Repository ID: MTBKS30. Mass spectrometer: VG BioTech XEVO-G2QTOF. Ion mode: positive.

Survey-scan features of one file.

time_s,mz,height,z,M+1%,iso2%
587,449.100,1.2e2,-,-,-
587,281.255,1.5e2,-,-,-
587,255.230,3.2e2,-,-,-
587,142.126,2.0e2,-,-,-
587,281.250,1.9e2,-,-,-
587,113.018,2.8e2,-,-,-
587,342.305,2.0e2,-,-,-
587,90.499,1.2e2,-,-,-
587,91.503,2.9e2,-,-,-
588,188.957,1.8e2,-,-,-
588,284.915,1.5e2,-,-,-
588,139.990,3.8e2,-,-,-
588,279.229,2.0e2,-,-,-
588,141.000,1.7e2,-,-,-
588,297.243,1.6e2,-,-,-
588,153.129,1.5e2,-,-,-
588,223.993,1.8e2,-,-,-
588,131.535,1.3e2,-,-,-
589,171.146,1.3e2,-,-,-
589,130.052,2.4e2,-,-,-
589,355.106,1.5e2,-,-,-
589,99.514,1.4e2,-,-,-
589,85.079,1.8e2,-,-,-
589,140.991,1.4e2,-,-,-
589,182.962,1.2e2,-,-,-
589,174.957,1.6e2,-,-,-
590,106.087,1.7e2,-,-,-
590,142.989,2.0e2,-,-,-
590,223.987,2.6e2,-,-,-
590,149.933,1.3e2,-,-,-
590,497.330,1.6e2,-,-,-
590,160.987,1.3e2,-,-,-
591,141.980,2.2e2,-,-,-
591,284.907,1.6e2,-,-,-
591,449.103,1.4e2,-,-,-
591,497.343,3.3e2,-,-,-
591,496.326,3.6e2,-,-,-
591,113.019,2.3e2,-,-,-
591,176.090,1.7e2,-,-,-
591,109.521,1.4e2,-,-,-
591,399.259,1.2e2,-,-,-
591,148.059,1.7e2,-,-,-
591,399.249,1.7e2,-,-,-
591,157.998,1.2e2,-,-,-
592,256.916,1.8e2,-,-,-
592,139.981,1.8e2,-,-,-
592,141.984,3.4e2,-,-,-
592,223.989,2.7e2,-,-,-
592,94.046,1.8e2,-,-,-
592,186.980,4.5e2,-,-,-
592,354.406,1.9e2,-,-,-
592,149.929,1.6e2,-,-,-
593,160.982,2.1e2,-,-,-
593,284.914,1.6e2,-,-,-
593,255.234,2.8e2,-,-,-
593,130.051,2.4e2,-,-,-
593,130.049,3.0e2,-,-,-
593,85.076,1.6e2,-,-,-
594,281.245,2.2e2,-,-,-
594,149.933,1.8e2,-,-,-
594,522.350,1.5e2,-,-,-
594,182.958,1.6e2,-,-,-
594,163.038,4.1e2,-,-,-
594,113.015,3.2e2,-,-,-
594,110.021,2.0e2,-,-,-
596,156.991,2.4e2,-,-,-
596,99.512,1.7e2,-,-,-
596,141.980,1.2e2,-,-,-
596,188.957,1.6e2,-,-,-
596,449.114,1.5e2,-,-,-
596,354.410,1.3e2,-,-,-
597,106.087,1.3e2,-,-,-
597,132.531,1.8e2,-,-,-
597,284.910,1.5e2,-,-,-
597,110.017,1.2e2,-,-,-
597,141.988,1.5e2,-,-,-
597,158.985,1.3e2,-,-,-
597,251.181,1.2e2,-,-,-
597,91.503,2.5e2,-,-,-
597,148.063,1.9e2,-,-,-
597,283.266,1.4e2,-,-,-
598,92.505,1.2e2,-,-,-
598,195.997,1.3e2,-,-,-
598,156.989,2.3e2,-,-,-
598,279.230,1.8e2,-,-,-
598,141.000,1.5e2,-,-,-
598,94.044,1.4e2,-,-,-
598,153.127,1.4e2,-,-,-
599,143.958,1.5e2,-,-,-
599,160.095,1.4e2,-,-,-
599,195.991,1.3e2,-,-,-
600,148.060,2.1e2,-,-,-
600,101.072,1.7e2,-,-,-
600,160.980,1.2e2,-,-,-
600,163.039,3.2e2,-,-,-
600,112.522,1.4e2,-,-,-
601,449.108,1.9e2,-,-,-
601,158.964,1.7e2,-,-,-
601,149.932,1.6e2,-,-,-
601,281.249,1.7e2,-,-,-
601,142.993,1.4e2,-,-,-
602,255.227,1.7e2,-,-,-
602,279.232,1.6e2,-,-,-
602,91.505,2.4e2,-,-,-
602,182.961,1.7e2,-,-,-
602,354.411,1.5e2,-,-,-
602,176.090,1.5e2,-,-,-
602,132.529,1.3e2,-,-,-
602,101.070,1.6e2,-,-,-
602,156.993,2.1e2,-,-,-
603,139.991,4.1e2,-,-,-
603,91.502,2.7e2,-,-,-
603,140.995,2.8e2,-,-,-
603,255.233,2.7e2,-,-,-
603,163.043,2.6e2,-,-,-
603,353.087,1.5e2,-,-,-
603,648.214,1.3e2,-,-,-
603,195.996,1.5e2,-,-,-
603,165.985,1.4e2,-,-,-
603,106.087,1.4e2,-,-,-
603,169.089,1.2e2,-,-,-
604,101.073,1.6e2,-,-,-
604,153.128,1.4e2,-,-,-
604,147.934,1.9e2,-,-,-
604,223.995,1.8e2,-,-,-
604,355.113,1.3e2,-,-,-
604,171.151,1.7e2,-,-,-
604,110.023,1.6e2,-,-,-
604,102.032,1.2e2,-,-,-
605,158.986,2.0e2,-,-,-
605,141.002,1.4e2,-,-,-
605,227.202,1.3e2,-,-,-
606,283.264,2.5e2,-,-,-
606,91.506,1.9e2,-,-,-
606,267.268,1.3e2,-,-,-
606,190.959,1.2e2,-,-,-
606,163.037,2.6e2,-,-,-
606,188.960,2.3e2,-,-,-
606,143.959,2.1e2,-,-,-
607,131.535,3.4e2,-,-,-
607,110.018,2.3e2,-,-,-
607,85.076,2.3e2,-,-,-
607,279.162,3.3e2,-,-,-
607,148.062,1.9e2,-,-,-
607,284.916,1.7e2,-,-,-
607,94.045,1.7e2,-,-,-
607,99.513,1.4e2,-,-,-
608,114.015,1.5e2,-,-,-
608,112.516,3.3e2,-,-,-
608,141.986,1.9e2,-,-,-
608,106.087,1.4e2,-,-,-
608,147.931,1.8e2,-,-,-
608,132.529,1.7e2,-,-,-
608,317.115,1.6e2,-,-,-
608,151.036,1.5e2,-,-,-
609,130.050,3.2e2,-,-,-
609,188.956,2.3e2,-,-,-
609,205.085,1.7e2,-,-,-
609,284.911,2.7e2,-,-,-
609,182.958,2.5e2,-,-,-
609,149.932,1.8e2,-,-,-
609,131.532,3.4e2,-,-,-
609,128.108,1.3e2,-,-,-
609,85.078,1.3e2,-,-,-
609,158.983,1.2e2,-,-,-
609,112.520,3.3e2,-,-,-
610,255.232,3.2e2,-,-,-
611,149.028,2.0e2,-,-,-
611,283.259,3.9e2,-,-,-
611,160.981,2.2e2,-,-,-
611,449.108,1.6e2,-,-,-
611,153.128,1.6e2,-,-,-
611,160.095,1.5e2,-,-,-
611,160.090,1.3e2,-,-,-
612,142.121,3.4e2,-,-,-
612,147.929,1.4e2,-,-,-
612,200.129,1.3e2,-,-,-
612,188.958,2.0e2,-,-,-
612,281.246,1.5e2,-,-,-
612,284.916,1.7e2,-,-,-
612,101.071,1.4e2,-,-,-
612,156.989,3.2e2,-,-,-
612,171.150,1.3e2,-,-,-
612,106.085,1.5e2,-,-,-
612,355.098,1.4e2,-,-,-
613,110.020,2.0e2,-,-,-
613,176.092,1.4e2,-,-,-
613,160.101,1.3e2,-,-,-
613,102.128,1.3e2,-,-,-
613,147.078,1.2e2,-,-,-
613,130.049,3.1e2,-,-,-
613,149.024,2.2e2,-,-,-
614,163.038,4.4e2,-,-,-
614,190.958,2.2e2,-,-,-
614,139.993,2.1e2,-,-,-
614,184.129,1.3e2,-,-,-
614,90.501,3.0e2,-,-,-
614,284.907,2.2e2,-,-,-
614,255.228,1.7e2,-,-,-
614,284.269,1.3e2,-,-,-
